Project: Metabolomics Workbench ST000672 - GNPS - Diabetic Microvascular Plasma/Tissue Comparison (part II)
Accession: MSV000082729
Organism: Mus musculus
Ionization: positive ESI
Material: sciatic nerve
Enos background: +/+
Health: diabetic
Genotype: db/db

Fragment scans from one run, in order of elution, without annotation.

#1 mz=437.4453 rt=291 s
strong (>30%): 88.1136 149.0250 150.0288 392.2892 420.3197 437.4412
medium (5-30%): 59.0631 71.0886 127.1492 167.0324 168.0416 256.9748 262.1488 276.1637 280.1675 350.3399 391.2766 391.2902 396.2747 419.4148 420.3648
weak (<5%): 84.0892 100.1115 298.8979

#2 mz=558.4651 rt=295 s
strong (>30%): 558.4596
medium (5-30%): 88.1128
weak (<5%): 168.1530 292.2081 413.2687

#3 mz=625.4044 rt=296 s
strong (>30%): 625.4080
medium (5-30%): 105.0725 221.0895 370.1261 527.3878
weak (<5%): 222.0902 281.0461 385.2944 431.3477 504.4513 565.3094

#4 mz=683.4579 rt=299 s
strong (>30%): 683.4670
weak (<5%): 59.0643 249.1080 293.1370 293.2253 384.2430 413.2671 494.3857 494.4171 545.2603 566.5008 585.4471 623.2700 623.2840 623.3166 623.3366 648.3573 666.3672 681.3448

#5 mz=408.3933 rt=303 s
strong (>30%): 149.0237 391.2850
medium (5-30%): 167.0347 279.1592 408.3957

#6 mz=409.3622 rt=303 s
strong (>30%): 149.0246 150.0265 392.2899
medium (5-30%): 167.0333 168.0369 279.1642 280.1616
weak (<5%): 71.0884 113.1353 392.3782

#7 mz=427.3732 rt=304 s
strong (>30%): 88.1137 409.3550 427.3683
medium (5-30%): 59.0702 60.0860 88.1199 102.1305 231.1696 239.1384 366.9712

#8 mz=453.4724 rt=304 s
strong (>30%): 88.1128 453.4737
medium (5-30%): 102.1307 333.1327 352.1571 366.2051 436.3488
weak (<5%): 242.2950 281.2628

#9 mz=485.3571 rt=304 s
strong (>30%): 425.3362 485.3581
medium (5-30%): 102.1310 365.2764 426.3851
weak (<5%): 215.0280 425.3707 468.4199

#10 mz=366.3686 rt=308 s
strong (>30%): 88.1151 279.0924 284.2928 366.3716
medium (5-30%): 181.0607 201.0417 223.1108
weak (<5%): 324.1907

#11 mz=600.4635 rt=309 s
strong (>30%): 415.2578 600.4631
medium (5-30%): 177.1105 281.0511 314.2706
weak (<5%): 83.0861 133.0843 133.1028 135.0624 209.0814 221.1371 283.0983 313.2759 405.3588 438.4203 438.4380 505.1751 598.5435

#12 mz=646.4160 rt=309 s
strong (>30%): 646.4165
medium (5-30%): 587.3523
weak (<5%): 104.1119 239.1203 255.1355 391.2777 548.6136 611.4141 611.4734
